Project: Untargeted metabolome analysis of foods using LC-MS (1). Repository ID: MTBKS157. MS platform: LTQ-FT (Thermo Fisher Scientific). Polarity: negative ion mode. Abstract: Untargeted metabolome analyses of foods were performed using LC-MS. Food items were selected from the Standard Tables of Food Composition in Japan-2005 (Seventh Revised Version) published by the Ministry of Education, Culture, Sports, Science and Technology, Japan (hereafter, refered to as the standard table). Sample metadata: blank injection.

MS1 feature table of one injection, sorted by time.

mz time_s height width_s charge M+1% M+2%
647.343 6271 9.6e2 132 - - -
430.248 6271 8.7e2 46 - - -
747.493 6271 7.3e2 38 - - -
363.221 6271 6.2e2 51 - - -
571.363 6271 5.5e2 20 - - -
438.254 6271 5.4e2 23 - - -
602.341 6274 6.6e2 26 - - -
563.249 6274 6.2e2 23 - - -
1016.230 6277 1.9e3 52 - - -
689.587 6277 1.6e3 175 - - -
1018.227 6277 1.3e3 72 - - -
705.679 6277 1.1e3 83 - - -
426.244 6277 9.9e2 32 - - -
1267.306 6277 9.6e2 43 1 67 -
518.266 6277 9.4e2 29 - - -
539.272 6277 7.8e2 20 - - -
517.471 6277 5.9e2 26 - - -
651.302 6280 1.3e3 66 - - -
451.380 6280 1.2e3 20 - - -
439.380 6280 1.0e3 72 - - -
477.327 6280 8.6e2 60 - - -
495.407 6280 7.8e2 32 - - -
634.294 6280 7.6e2 29 - - -
655.518 6280 7.1e2 43 - - -
801.480 6280 6.8e2 35 - - -
733.513 6280 5.3e2 23 - - -
435.298 6283 1.0e3 49 - - -
1027.256 6283 9.4e2 83 - - -
751.571 6283 9.1e2 63 - - -
545.293 6283 8.4e2 26 - - -
639.362 6283 7.7e2 63 - - -
443.261 6286 1.5e3 74 - - -
1237.288 6286 1.5e3 55 - - -
1266.308 6286 1.3e3 23 - - -
1241.285 6286 1.2e3 32 - - -
641.429 6286 8.3e2 29 - - -
310.178 6286 7.8e2 23 - - -
758.529 6286 6.6e2 14 - - -
750.708 6286 6.6e2 46 - - -
450.225 6286 5.9e2 29 - - -
621.584 6286 5.3e2 38 - - -
503.282 6289 1.9e3 138 - - -
1239.285 6289 1.9e3 86 - - -
1264.307 6289 1.3e3 49 - - -
555.314 6289 1.0e3 99 - - -
690.581 6289 8.2e2 35 - - -
567.464 6289 7.8e2 46 - - -
311.223 6289 6.2e2 49 - - -
317.216 6289 5.6e2 74 - - -
1045.248 6289 5.3e2 17 - - -
496.351 6292 2.0e3 74 - - -
1026.257 6292 1.3e3 38 - - -
472.278 6292 1.2e3 17 - - -
1019.225 6292 1.1e3 43 - - -
313.079 6292 6.9e2 20 - - -
498.347 6292 6.6e2 20 - - -
574.322 6294 1.6e3 245 - - -
493.303 6294 1.4e3 32 - - -
576.326 6294 1.3e3 29 - - -
528.304 6294 1.2e3 135 - - -
502.289 6294 9.4e2 38 - - -
769.489 6294 8.1e2 41 - - -
279.164 6294 7.3e2 17 - - -
645.710 6309 2.1e3 19 - - -
565.610 6309 2.0e3 19 - - -
520.968 6309 1.9e3 25 - - -
607.652 6309 1.9e3 13 - - -
957.137 6309 1.7e3 39 - - -
521.094 6309 1.7e3 22 - - -
1105.444 6309 1.7e3 11 - - -
862.540 6309 1.6e3 10 - - -
308.864 6309 1.5e3 17 - - -
670.716 6309 1.5e3 31 - - -
552.456 6309 1.4e3 22 - - -
630.627 6309 1.4e3 22 - - -
481.459 6309 1.3e3 28 - - -
620.689 6311 2.1e3 12 - - -
498.729 6311 2.0e3 14 - - -
915.435 6311 1.9e3 14 - - -
564.279 6311 1.9e3 25 - - -
1107.446 6311 1.9e3 8 - - -
482.773 6311 1.9e3 17 - - -
570.660 6311 1.6e3 33 - - -
368.284 6311 1.5e3 22 - - -
878.571 6311 1.5e3 19 - - -
584.714 6311 1.4e3 25 - - -
448.541 6313 2.0e3 28 - - -
516.729 6313 2.0e3 12 - - -
889.584 6313 1.9e3 17 - - -
527.076 6313 1.9e3 12 - - -
747.872 6313 1.8e3 22 - - -
552.649 6313 1.8e3 12 - - -
539.640 6313 1.8e3 21 - - -
844.094 6313 1.8e3 19 - - -
639.565 6313 1.8e3 11 - - -
963.543 6313 1.8e3 14 - - -
424.935 6313 1.6e3 31 - - -
613.641 6315 2.0e3 29 - - -
217.861 6315 1.6e3 15 - - -
644.714 6317 2.1e3 23 - - -
862.574 6317 1.7e3 18 - - -
755.655 6317 1.7e3 21 - - -
788.574 6317 1.6e3 10 - - -
802.575 6317 1.2e3 25 - - -
629.636 6317 1.1e3 27 - - -
612.725 6320 1.8e3 35 - - -
497.800 6320 1.4e3 19 - - -
860.580 6320 1.2e3 19 - - -
360.870 6320 1.2e3 21 - - -
690.577 6320 1.1e3 18 - - -
523.722 6323 1.3e3 16 - - -
395.781 6323 1.1e3 19 - - -
640.648 6323 1.0e3 31 - - -
391.786 6323 8.3e2 22 - - -
718.645 6323 7.6e2 25 - - -
775.566 6323 7.5e2 25 - - -
479.790 6325 1.5e3 29 - - -
380.739 6325 9.4e2 16 - - -
625.720 6325 9.1e2 26 - - -
714.574 6325 9.0e2 20 - - -
378.779 6325 8.5e2 17 - - -
347.875 6325 8.4e2 31 - - -
386.886 6325 8.0e2 14 - - -
761.643 6328 1.2e3 21 - - -
368.285 6328 9.0e2 20 - - -
305.861 6328 7.6e2 20 - - -
467.786 6328 7.2e2 17 - - -
979.503 6328 6.4e2 26 - - -
502.201 6331 1.5e3 23 - - -
336.804 6331 9.8e2 20 - - -
551.720 6331 9.2e2 14 - - -
759.572 6331 8.1e2 20 - - -
460.353 6333 1.5e3 23 - - -
263.866 6333 1.0e3 27 - - -
320.864 6333 1.0e3 35 - - -
506.722 6333 7.7e2 20 - - -
424.948 6336 1.4e3 23 - - -
365.861 6336 1.2e3 44 - - -
263.775 6336 7.0e2 47 - - -
219.931 6336 5.3e2 17 - - -
511.792 6339 9.3e2 43 - - -
1110.016 6339 5.7e2 25 - - -
367.695 6339 5.6e2 15 - - -
207.918 6342 5.2e2 22 - - -
552.446 6348 1.0e3 20 - - -
394.606 6348 6.8e2 33 - - -
690.554 6351 1.6e3 41 - - -
1381.061 6351 9.1e2 28 - - -
613.838 6351 5.5e2 30 - - -
353.849 6355 9.3e2 29 - - -
355.731 6355 7.7e2 53 - - -
789.202 6358 1.0e3 31 - - -
424.959 6358 7.0e2 27 - - -
219.931 6362 6.1e2 35 - - -
322.193 6373 1.0e3 46 1 29 -
690.518 6377 1.4e3 18 - - -
424.947 6384 8.2e2 26 - - -
394.605 6386 5.4e2 26 - - -
690.494 6392 1.3e3 18 - - -
613.775 6392 1.2e3 15 - - -
